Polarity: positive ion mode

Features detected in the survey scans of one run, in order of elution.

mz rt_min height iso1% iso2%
591.111 13.17 1.5e1 - -
184.994 13.18 5.1e1 - -
145.961 13.18 2.4e1 - -
110.023 13.19 2.2e1 - -
340.382 13.19 9.1e0 - -
408.381 13.19 8.1e0 - -
182.972 13.20 3.5e1 - -
140.999 13.20 2.7e1 - -
526.442 13.20 2.7e1 - -
223.999 13.20 2.2e1 - -
100.015 13.20 1.7e1 - -
484.279 13.22 1.9e1 - -
243.892 13.22 1.8e1 - -
536.197 13.23 2.3e1 - -
155.007 13.23 1.6e1 - -
114.019 13.23 1.1e1 - -
473.274 13.23 2.5e1 - -
304.984 13.23 2.0e1 - -
128.953 13.23 1.1e1 - -
530.185 13.23 1.0e1 - -
302.984 13.24 4.2e1 - -
145.963 13.24 1.5e1 - -
157.003 13.24 1.1e1 - -
917.524 13.25 4.9e1 - -
313.274 13.25 2.6e1 - -
492.199 13.25 1.1e1 - -
538.198 13.26 1.6e1 - -
291.612 13.26 1.5e1 - -
449.253 13.26 9.1e0 - -
263.248 13.27 3.6e1 - -
526.437 13.27 2.9e1 - -
269.176 13.27 1.1e1 - -
269.976 13.27 8.1e0 - -
290.617 13.29 5.0e1 - -
491.286 13.30 3.9e1 - -
101.076 13.30 1.9e1 - -
509.413 13.30 1.2e1 - -
157.000 13.30 1.1e1 - -
271.601 13.30 1.1e1 - -
509.305 13.31 3.1e1 - -
578.193 13.31 3.0e1 - -
511.237 13.31 2.9e1 - -
918.522 13.31 2.7e1 - -
269.100 13.31 1.3e1 - -
512.740 13.31 1.0e1 - -
578.204 13.33 3.2e1 - -
145.958 13.33 1.6e1 - -
541.191 13.34 4.4e1 - -
112.524 13.34 2.4e1 - -
639.144 13.34 1.5e1 - -
512.240 13.34 1.3e1 - -
291.616 13.34 2.3e1 - -
300.981 13.34 2.1e1 - -
987.533 13.34 1.0e1 - -
467.278 13.35 1.3e1 - -
302.988 13.36 5.6e1 - -
966.549 13.36 3.0e1 - -
115.971 13.36 2.8e1 - -
531.405 13.36 1.8e1 - -
919.528 13.36 9.1e0 - -
110.022 13.37 2.5e1 - -
491.172 13.37 1.9e1 - -
967.515 13.37 1.5e1 - -
487.365 13.38 3.6e1 - -
418.261 13.38 1.7e1 - -
125.973 13.38 9.2e0 - -
540.206 13.39 3.3e1 - -
142.995 13.39 2.3e1 - -
336.338 13.39 1.7e1 - -
537.206 13.39 3.8e1 - -
186.987 13.39 3.0e1 - -
271.105 13.39 2.5e1 - -
165.995 13.39 1.6e1 - -
685.143 13.39 1.0e1 - -
570.477 13.39 1.0e1 - -
154.973 13.40 1.7e1 - -
141.967 13.41 4.3e1 - -
223.997 13.42 2.5e1 - -
111.525 13.43 5.3e1 - -
140.998 13.43 2.7e1 - -
300.989 13.43 1.9e1 - -
465.411 13.43 9.1e0 - -
466.274 13.44 5.8e1 - -
917.521 13.44 3.3e1 - -
165.993 13.44 1.8e1 - -
711.225 13.44 1.4e1 - -
156.998 13.44 1.2e1 - -
304.982 13.45 2.2e1 - -
137.977 13.45 1.1e1 - -
541.201 13.45 4.7e1 - -
537.192 13.45 2.5e1 - -
245.895 13.45 1.3e1 - -
421.370 13.46 1.5e1 - -
506.257 13.47 2.3e1 - -
313.273 13.47 2.1e1 - -
448.261 13.48 3.8e1 - -
113.971 13.48 1.9e1 - -
685.133 13.49 1.1e1 - -
102.093 13.49 9.0e0 - -
284.922 13.50 1.6e1 - -
966.582 13.50 2.3e1 - -
304.988 13.50 2.1e1 - -
184.992 13.51 5.2e1 - -
336.338 13.51 1.6e1 - -
184.994 13.53 5.4e1 - -
290.620 13.53 4.3e1 - -
509.295 13.53 1.9e1 - -
101.512 13.53 1.2e1 - -
128.955 13.54 9.1e0 - -
443.341 13.55 3.3e1 - -
186.989 13.55 2.5e1 - -
578.199 13.55 2.2e1 - -
466.410 13.55 1.0e1 - -
143.964 13.56 4.5e1 - -
141.001 13.56 3.5e1 - -
115.968 13.56 2.8e1 - -
917.521 13.56 2.5e1 49 -
201.017 13.56 9.1e0 - -
182.973 13.56 4.4e1 - -
542.191 13.56 1.5e1 - -
165.993 13.57 1.4e1 - -
141.967 13.58 3.9e1 - -
536.204 13.58 1.9e1 - -
291.614 13.58 1.5e1 - -
537.203 13.59 2.9e1 - -
113.971 13.59 1.8e1 - -
448.269 13.60 4.3e1 - -
263.243 13.60 2.4e1 - -
511.223 13.60 1.9e1 - -
473.271 13.60 1.7e1 - -
457.240 13.60 1.3e1 - -
114.022 13.60 9.1e0 - -
466.282 13.61 4.2e1 - -
537.192 13.61 2.5e1 - -
685.144 13.61 1.1e1 - -
1021.450 13.61 1.6e1 - -
101.013 13.61 1.1e1 - -
270.105 13.62 5.1e1 - -
541.194 13.63 4.8e1 - -
538.212 13.63 1.1e1 - -
578.210 13.64 1.8e1 - -
512.232 13.64 1.0e1 - -
448.264 13.66 3.3e1 - -
965.535 13.66 2.6e1 - -
184.991 13.67 5.8e1 - -
112.520 13.67 2.7e1 - -
291.618 13.67 2.1e1 - -
102.095 13.67 1.3e1 - -
302.987 13.67 4.7e1 - -
241.886 13.67 1.7e1 - -
186.984 13.68 2.8e1 - -
142.996 13.68 1.6e1 - -
117.962 13.68 1.4e1 - -
443.339 13.68 1.4e1 - -
336.336 13.69 5.7e1 - -
746.576 13.69 1.2e1 - -
143.967 13.70 5.5e1 - -
140.996 13.70 2.8e1 - -
243.892 13.70 2.6e1 - -
141.990 13.70 2.2e1 - -
422.399 13.70 1.4e1 - -
183.970 13.70 9.2e0 - -
141.962 13.71 3.1e1 - -
144.989 13.72 2.0e1 - -
138.984 13.72 1.1e1 - -
115.971 13.72 2.8e1 - -
245.885 13.72 1.8e1 - -
137.971 13.72 8.1e0 - -
114.023 13.73 9.5e0 - -
113.020 13.74 3.3e1 - -
512.420 13.75 1.8e1 - -
158.971 13.75 1.4e1 - -
468.398 13.75 1.4e1 - -
556.447 13.76 1.2e1 - -
790.593 13.76 1.2e1 - -
145.960 13.77 1.8e1 - -
517.383 13.77 8.1e0 - -
263.246 13.78 2.7e1 - -
144.991 13.78 1.5e1 - -
111.523 13.80 5.4e1 - -
746.577 13.80 1.6e1 - -
336.333 13.81 4.1e1 - -
115.970 13.81 2.7e1 - -
399.315 13.81 9.1e0 - -
101.509 13.82 1.2e1 - -
408.380 13.83 1.9e1 - -
394.360 13.83 1.5e1 - -
101.012 13.83 1.1e1 - -
245.886 13.83 2.0e1 - -
142.997 13.83 1.8e1 - -
337.292 13.84 5.0e1 - -
468.407 13.84 1.9e1 - -
223.994 13.85 3.0e1 - -
144.985 13.85 1.0e1 - -
524.375 13.86 3.0e1 - -
263.248 13.86 2.1e1 - -
125.978 13.88 1.5e1 - -
570.464 13.88 9.1e0 - -
100.015 13.89 1.8e1 - -
241.894 13.91 2.3e1 - -
